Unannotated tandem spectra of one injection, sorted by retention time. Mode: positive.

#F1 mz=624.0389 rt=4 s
strong (>30%): 622.029
medium (5-30%): 393.969 455.988 540.007 558.017
weak (<5%): 288.993 289.944 331.955 333.957 413.980 415.973 475.995 477.986 624.038

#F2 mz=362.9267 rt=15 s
strong (>30%): 158.965 184.979 226.952 296.991
medium (5-30%): 112.060 156.994 159.000 164.933 226.011 226.819 267.003 298.113 320.946 362.928

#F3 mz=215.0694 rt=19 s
strong (>30%): 215.069
medium (5-30%): 105.068 108.045 116.074 132.006 144.086 160.110 173.033 174.093 176.967 186.164 197.128 213.118 213.144

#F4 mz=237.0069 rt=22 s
strong (>30%): 235.117
medium (5-30%): 101.937 113.067 120.078 121.039 137.018 137.043 146.060 160.042 162.101 166.064 177.017 189.983 196.912

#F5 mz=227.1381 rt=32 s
strong (>30%): 181.098 211.105 227.137
medium (5-30%): 125.073 128.952 133.881 144.981 153.063 160.987 169.096 173.039 184.946 185.037 209.092

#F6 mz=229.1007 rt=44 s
strong (>30%): 125.072 181.096 211.106
medium (5-30%): 98.063 113.101 135.947 141.102 152.960 169.094 172.072 181.954 182.100 227.147 229.102

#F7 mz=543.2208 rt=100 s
strong (>30%): 283.104
medium (5-30%): 109.025 167.115 195.100 265.112 281.125 283.068 284.106 302.111 317.076 335.087 358.121 362.048 490.708

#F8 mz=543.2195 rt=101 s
strong (>30%): 283.104
medium (5-30%): 131.001 229.010 261.120 278.031 284.107 314.050 315.037 359.055 403.147 449.114 454.145 488.825 505.316

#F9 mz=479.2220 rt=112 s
strong (>30%): 283.104 284.110
medium (5-30%): 153.066 216.088 218.039 225.042 229.019 277.074 285.109 296.105 301.051 316.057 423.017 455.230

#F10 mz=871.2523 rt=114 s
strong (>30%): 333.051 351.017 353.012 611.136
medium (5-30%): 153.869 243.966 263.141 336.810 349.029 352.016 369.031 400.056 613.121 644.031

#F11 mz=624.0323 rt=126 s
strong (>30%): 622.029
medium (5-30%): 331.955 455.988 475.993 477.988 540.006 558.013
weak (<5%): 274.928 353.955 393.970 413.974 415.977 541.008 624.026

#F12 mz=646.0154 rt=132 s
strong (>30%): 644.010
medium (5-30%): 249.935 283.018 316.033 344.913 407.048 422.941 473.815 517.991 557.869 642.776 644.111 644.244 646.014

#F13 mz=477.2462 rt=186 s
strong (>30%): 267.111
medium (5-30%): 164.983 188.067 211.025 211.143 233.123 264.229 265.101 268.059 268.111 268.999 282.076 287.992 431.125

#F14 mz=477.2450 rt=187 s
strong (>30%): 267.109
medium (5-30%): 166.986 177.009 210.990 228.040 245.125 265.099 266.220 268.029 268.109 269.075 274.079 300.086 302.083

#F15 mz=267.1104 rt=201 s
strong (>30%): 267.110
medium (5-30%): 120.083 130.998 136.061 179.075 190.990 201.866 205.098 205.135 206.070 208.035 219.948 221.019 256.121

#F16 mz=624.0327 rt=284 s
strong (>30%): 622.030
medium (5-30%): 393.970 413.978 455.988 477.991 540.004
weak (<5%): 289.943 351.960 352.944 373.966 415.966 475.996 558.019 624.032

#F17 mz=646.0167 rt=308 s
strong (>30%): 644.012
medium (5-30%): 197.007 226.933 266.132 276.974 426.202 427.027 435.996 496.542 497.194 529.262 556.822 643.412 644.405

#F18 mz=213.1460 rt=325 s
strong (>30%): 213.145
medium (5-30%): 149.941 211.145
weak (<5%): 112.040 117.960 130.065 131.926 137.095 145.041 151.112 167.061 180.146 183.153 185.073

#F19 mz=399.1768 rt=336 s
strong (>30%): 399.175
medium (5-30%): 98.061 159.186 168.062 173.054 211.149 214.001 257.120 259.065 278.873 357.001 366.293 366.997 379.251

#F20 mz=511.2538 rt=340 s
strong (>30%): 130.062 227.115 229.156 255.110 283.107
medium (5-30%): 79.943 158.060 228.125 236.067 284.111 380.167 384.852 462.114 470.834

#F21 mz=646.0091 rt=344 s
strong (>30%): 644.011
medium (5-30%): 197.121 224.083 230.206 275.049 320.227 390.955 420.981 438.794 474.334 478.943 504.329 514.179 644.132

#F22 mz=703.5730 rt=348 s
strong (>30%): 184.072 644.010
medium (5-30%): 180.897 239.125 297.989 404.973 522.779 572.381 574.885 645.015 645.992 647.892 664.912 703.581

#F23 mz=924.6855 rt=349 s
strong (>30%): 473.338
medium (5-30%): 181.095 233.120 269.140 397.337 474.291 474.343 590.465 637.907 658.302 794.865 868.114 922.002 923.012

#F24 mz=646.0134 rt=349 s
strong (>30%): 644.009
medium (5-30%): 170.008 197.154 243.107 274.120 292.973 342.297 349.153 359.021 418.814 427.171 550.736 622.235 624.279

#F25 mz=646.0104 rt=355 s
strong (>30%): 644.006
medium (5-30%): 183.114 315.185 380.171 420.129 457.153 459.030 466.831 473.282 474.277 500.132 506.491 562.413 643.825

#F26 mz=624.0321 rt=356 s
strong (>30%): 622.029
medium (5-30%): 331.955 393.971 475.993 477.989 540.005 558.014
weak (<5%): 267.943 287.946 290.928 413.976 415.970 455.988 624.034

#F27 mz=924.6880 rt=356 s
strong (>30%): 473.339 474.340 922.008
medium (5-30%): 321.940 338.158 471.731 475.347 546.918 565.955 645.006 710.932 792.009 852.564 923.000

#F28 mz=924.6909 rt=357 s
strong (>30%): 473.337 474.339 922.012
medium (5-30%): 381.125 441.191 453.883 475.341 490.787 789.985 807.819 920.335 921.831 922.094 923.028

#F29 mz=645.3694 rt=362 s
strong (>30%): 320.127 473.271 474.070 588.727
medium (5-30%): 245.132 330.051 347.069 361.227 377.289 417.310 431.826 447.741 531.139 628.259

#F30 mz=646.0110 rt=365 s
strong (>30%): 644.011
medium (5-30%): 164.927 229.146 273.170 278.137 343.033 349.153 405.481 473.272 473.369 474.273 591.267 630.713 644.148

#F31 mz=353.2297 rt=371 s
strong (>30%): 353.228
medium (5-30%): 120.078 124.998 143.082 179.115 186.058 258.058 264.290 300.117 304.312 327.151 329.091 342.658 351.220

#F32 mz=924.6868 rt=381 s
strong (>30%): 473.337 474.340
medium (5-30%): 261.084 305.162 344.186 351.985 396.180 473.252 475.340 642.151 677.979 922.003 923.009
weak (<5%): 478.812

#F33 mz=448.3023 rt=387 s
strong (>30%): 159.080 171.082 183.086 185.094 187.075 197.096 199.075
medium (5-30%): 186.905 211.113 211.146 212.087 213.090 227.105 414.291

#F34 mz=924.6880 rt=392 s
strong (>30%): 473.339 922.005
medium (5-30%): 300.903 335.968 464.540 474.342 475.338 476.350 476.775 477.048 490.823 797.462 814.397 923.018

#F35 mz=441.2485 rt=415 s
strong (>30%): 298.175
medium (5-30%): 130.065 134.003 144.078 149.010 169.074 225.967 233.913 291.077 312.185 316.230 318.838 336.044 434.147

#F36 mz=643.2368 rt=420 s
strong (>30%): 134.058 178.047 193.120 229.155 238.907 254.837 287.136 313.119 331.131 361.171 371.117 404.793 492.175 571.259

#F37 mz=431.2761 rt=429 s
strong (>30%): 431.277
medium (5-30%): 105.035 136.932 221.120 224.103 229.076 235.045 247.059 274.739 290.874 295.025 311.217 315.217 343.202

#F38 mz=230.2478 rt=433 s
strong (>30%): 230.249
medium (5-30%): 90.953 105.035 110.974 119.050 125.134 132.054 138.079 163.937 165.165 171.083 175.094 212.235 215.125

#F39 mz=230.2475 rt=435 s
strong (>30%): 230.248
medium (5-30%): 190.014 212.236
weak (<5%): 126.973 129.067 130.031 136.929 170.911 176.145 186.227 186.954 187.041 189.056 208.067

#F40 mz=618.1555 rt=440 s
strong (>30%): 230.245 351.961 393.974 409.160 410.163 455.980 475.990 477.988 540.010 558.013
medium (5-30%): 287.946 289.939 310.019 391.981

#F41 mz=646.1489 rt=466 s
strong (>30%): 644.009
medium (5-30%): 196.001 197.051 197.990 233.979 344.991 364.036 378.920 458.102 537.521 540.216 581.237 586.222 613.261

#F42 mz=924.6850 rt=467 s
strong (>30%): 473.337 922.009 923.013
medium (5-30%): 159.028 192.849 297.115 463.709 474.342 475.344 480.868 677.961 760.865 765.934 789.952

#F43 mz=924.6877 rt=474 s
strong (>30%): 473.339 474.342 922.009
medium (5-30%): 390.107 474.512 475.339 623.674 757.874 789.360 789.988 790.992 794.663 922.194 923.006

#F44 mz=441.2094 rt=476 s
strong (>30%): 441.208
medium (5-30%): 228.965 252.131 283.058 299.102 307.845 327.244 337.162 352.807 360.986 369.079 420.211 438.198 439.339

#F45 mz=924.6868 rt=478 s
strong (>30%): 473.337 474.340 922.003
medium (5-30%): 131.003 300.299 432.223 451.936 472.349 475.349 475.357 476.344 789.996 812.752 923.004

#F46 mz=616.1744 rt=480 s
strong (>30%): 557.159 616.176
medium (5-30%): 267.129 363.790 415.972 496.130 496.161 498.144 498.185 554.760 558.161 559.140 582.253 600.180

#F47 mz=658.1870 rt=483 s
strong (>30%): 557.160 616.175 617.179
medium (5-30%): 558.164 559.168 614.177 618.178
weak (<5%): 438.201 480.205 498.137 555.178 615.178 616.263 619.171

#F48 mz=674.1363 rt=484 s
strong (>30%): 557.162 616.172 617.183 656.167 674.134
medium (5-30%): 498.151 521.126 555.159 556.157 558.165 614.175 638.151 657.167 672.176

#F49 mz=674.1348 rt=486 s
strong (>30%): 616.176 617.174
medium (5-30%): 437.191 438.188 521.147 542.140 557.167 558.172 614.180 615.177 647.128 656.160 657.171 674.130

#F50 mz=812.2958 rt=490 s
strong (>30%): 616.175
medium (5-30%): 184.073 325.147 524.708 557.159 616.297 617.179 617.280 618.185 778.906
weak (<5%): 159.005 557.212 560.195 673.112

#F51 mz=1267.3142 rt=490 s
strong (>30%): 616.173 617.169
medium (5-30%): 180.071 614.178 614.888 615.172 618.181 644.062 653.129 678.186 799.000 866.457 1231.319 1267.315

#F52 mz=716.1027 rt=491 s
strong (>30%): 616.175 617.175
medium (5-30%): 184.079 263.164 353.901 450.016 525.171 558.169 590.199 614.155 640.098 646.119 647.137 691.152

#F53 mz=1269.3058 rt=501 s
strong (>30%): 616.174 617.173
medium (5-30%): 489.212 615.181 615.924 616.119 616.304 616.378 618.174 620.193 634.197 842.044 911.035 1109.954

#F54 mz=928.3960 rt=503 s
strong (>30%): 474.346 616.171 617.185
medium (5-30%): 242.911 267.935 347.725 473.337 475.340 489.159 573.927 585.880 614.171 614.218 658.250

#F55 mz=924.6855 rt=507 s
strong (>30%): 473.337 474.342 616.173 922.007
medium (5-30%): 297.094 469.217 473.135 474.429 498.324 571.178 598.710 617.181 659.142 923.013

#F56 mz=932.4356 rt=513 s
strong (>30%): 616.174 617.179
medium (5-30%): 171.080 308.295 446.846 451.359 471.843 566.465 593.158 616.270 618.181 619.183 657.204 914.248

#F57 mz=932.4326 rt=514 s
strong (>30%): 616.179 617.178
medium (5-30%): 299.139 348.040 478.795 557.179 594.180 614.181 616.255 616.366 618.181 678.150 749.034 898.330

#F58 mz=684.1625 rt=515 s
strong (>30%): 656.167 657.167
medium (5-30%): 225.057 233.127 346.085 365.087 447.809 521.141 523.125 525.173 525.565 638.146 655.169 684.162

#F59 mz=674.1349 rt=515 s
strong (>30%): 616.176 617.175 656.170 674.134
medium (5-30%): 466.170 557.164 558.163 614.176 618.189 619.192 625.735 638.159 657.166 659.214

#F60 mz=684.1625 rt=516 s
strong (>30%): 656.174
medium (5-30%): 473.330 499.128 521.135 522.141 539.146 594.173 596.203 646.194 654.155 655.169 656.248 657.170 659.172

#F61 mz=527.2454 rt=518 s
strong (>30%): 527.246
medium (5-30%): 195.097 213.071 214.078 217.804 251.122 301.213 337.155 392.880 421.222 433.008 485.144 512.279 524.389

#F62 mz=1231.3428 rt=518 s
strong (>30%): 615.166 616.176
medium (5-30%): 542.181 571.178 571.236 572.185 598.603 616.106 617.180 620.213 672.854 710.068 1083.262 1231.338

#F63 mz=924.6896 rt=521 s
strong (>30%): 473.340 474.341
medium (5-30%): 475.341 922.000
weak (<5%): 211.138 289.709 307.141 362.691 381.463 474.408 514.371 616.176 657.001 923.021

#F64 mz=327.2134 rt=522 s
strong (>30%): 327.214
medium (5-30%): 118.033 143.082 207.117 207.159 234.147 254.218 255.847 263.022 263.264 272.173 308.302 310.246 325.283

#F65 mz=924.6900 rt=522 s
strong (>30%): 473.338
medium (5-30%): 474.342 475.342 922.009
weak (<5%): 240.150 299.081 359.262 472.215 475.286 478.830 520.160 616.181 640.224 695.618

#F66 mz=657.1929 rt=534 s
strong (>30%): 557.162 616.175 617.179
medium (5-30%): 558.169 614.180 616.266 618.179
weak (<5%): 300.806 497.151 560.159 613.888 616.257 634.186 635.169

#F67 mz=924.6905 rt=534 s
strong (>30%): 473.339 474.342
medium (5-30%): 475.344 922.005
weak (<5%): 370.420 393.226 460.248 467.909 473.236 473.423 514.366 670.603 821.417 922.996

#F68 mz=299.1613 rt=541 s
strong (>30%): 299.160
medium (5-30%): 113.940 119.089 165.165 172.954 243.108 248.746 254.288 257.251 258.256 275.257 281.132 282.066 282.283

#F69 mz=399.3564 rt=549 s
strong (>30%): 296.293
medium (5-30%): 81.032 154.056 222.096 227.101 280.309 296.166 296.217 297.297 298.298 305.040 370.248 397.315 399.362

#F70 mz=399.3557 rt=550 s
strong (>30%): 296.294
medium (5-30%): 241.213 244.923 252.892 254.143 274.005 297.303 299.229 336.985 357.827 370.241 370.386 370.749 396.311

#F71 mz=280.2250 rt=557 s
strong (>30%): 280.224
medium (5-30%): 119.078 136.929 137.129 143.882 149.020 149.129 153.152 161.133 213.919 221.099 223.176 238.111 261.232

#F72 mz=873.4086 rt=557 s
strong (>30%): 616.174
medium (5-30%): 136.906 181.092 421.203 445.918 502.495 559.118 597.426 614.168 617.177 618.174 619.177 634.179 830.134

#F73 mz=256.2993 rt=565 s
strong (>30%): 256.299
medium (5-30%): 230.247 240.234
weak (<5%): 78.056 82.061 133.975 159.045 163.160 185.812 192.181 212.103 213.109 231.245 234.929

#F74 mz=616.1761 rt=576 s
strong (>30%): 557.162 616.175
medium (5-30%): 498.149 556.157 558.164 614.176
weak (<5%): 132.061 166.080 169.086 358.117 416.900 498.741 555.814 559.171

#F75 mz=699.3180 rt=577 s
strong (>30%): 184.073
medium (5-30%): 49.915 125.000 195.064 247.170 264.264 282.112 364.252 367.133 473.331 522.148 595.272 617.180 699.312

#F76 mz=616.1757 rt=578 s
strong (>30%): 557.163 558.168 616.176
medium (5-30%): 164.092 474.039 498.141 543.149 544.158 555.170 555.767 557.219 559.159 613.282 614.185

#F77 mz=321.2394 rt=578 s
strong (>30%): 321.238
medium (5-30%): 166.168 178.177 191.972 236.828 238.986 303.231 319.215 319.270

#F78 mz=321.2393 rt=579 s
strong (>30%): 321.240
medium (5-30%): 111.114 205.172 207.083 220.942 227.056 245.222 263.112 263.231 287.187 299.084 303.223 303.958 319.221

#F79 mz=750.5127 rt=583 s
strong (>30%): 473.335 474.338
medium (5-30%): 111.081 136.070 299.159 311.055 355.211 376.224 393.148 409.856 475.344 476.340 478.811 479.317

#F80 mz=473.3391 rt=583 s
strong (>30%): 473.341
medium (5-30%): 133.098 165.088 227.008 260.946 295.821 317.200 331.060 339.346 385.179 417.079 434.055 451.805 471.502

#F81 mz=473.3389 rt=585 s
strong (>30%): 473.338
medium (5-30%): 126.068 153.967 165.050 236.061 284.706 289.063 293.214 300.151 307.138 352.239 353.180 355.208 395.109

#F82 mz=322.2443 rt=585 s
strong (>30%): 111.114 171.145 246.956 254.218 277.845 299.920 320.257 322.241
medium (5-30%): 223.211 225.898 245.222 281.168 289.255 307.218

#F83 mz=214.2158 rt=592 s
strong (>30%): 214.215
medium (5-30%): 105.072 139.111 149.937 152.933 158.032 167.084 182.921 198.219 200.997 212.141

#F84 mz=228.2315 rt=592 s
strong (>30%): 228.231
medium (5-30%): 70.958 92.033 118.942 128.947 132.903 145.928 152.906 163.937 163.961 187.000 201.922 209.969 226.030

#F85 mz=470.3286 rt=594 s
strong (>30%): 187.077 451.358 452.355
medium (5-30%): 184.076 197.096 219.126 241.118 334.156 393.313 407.244 431.165 434.349 453.360 467.406

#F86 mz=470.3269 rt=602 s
strong (>30%): 135.005 140.109 197.090 279.066 326.231 350.146 353.176 400.322 425.697 449.248 451.361 459.477 467.221 467.389

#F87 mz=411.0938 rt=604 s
strong (>30%): 411.094
medium (5-30%): 119.087 161.065 184.071 185.108 237.134 243.082 263.138 270.773 297.173 301.154 337.832 379.315 409.160

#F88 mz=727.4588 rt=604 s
strong (>30%): 727.458
medium (5-30%): 187.074 280.096 287.177 387.993 444.324 466.891 521.530 542.483 543.499 582.291 652.997 723.513 725.551

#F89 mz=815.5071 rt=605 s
strong (>30%): 184.072 815.509
medium (5-30%): 275.237 299.067 347.914 353.139 355.073 366.110 368.170 370.049 588.959 741.037 756.353 813.668

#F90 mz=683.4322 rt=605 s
strong (>30%): 683.434
medium (5-30%): 211.111 231.139 233.121 234.899 259.997 353.053 384.205 473.345 510.301 535.891 596.018 599.318 610.872

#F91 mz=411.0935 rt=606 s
strong (>30%): 411.092
medium (5-30%): 104.114 186.949 209.112 224.075 227.038 264.268 269.212 284.009 301.138 363.089 383.118 386.167 389.055

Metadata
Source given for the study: mixed oral bacterial isolates
Instrument: maXis
Preparation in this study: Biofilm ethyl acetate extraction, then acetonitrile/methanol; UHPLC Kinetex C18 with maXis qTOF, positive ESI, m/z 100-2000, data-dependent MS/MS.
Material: biofilm extract
Medium: SHI medium with sucrose
Study: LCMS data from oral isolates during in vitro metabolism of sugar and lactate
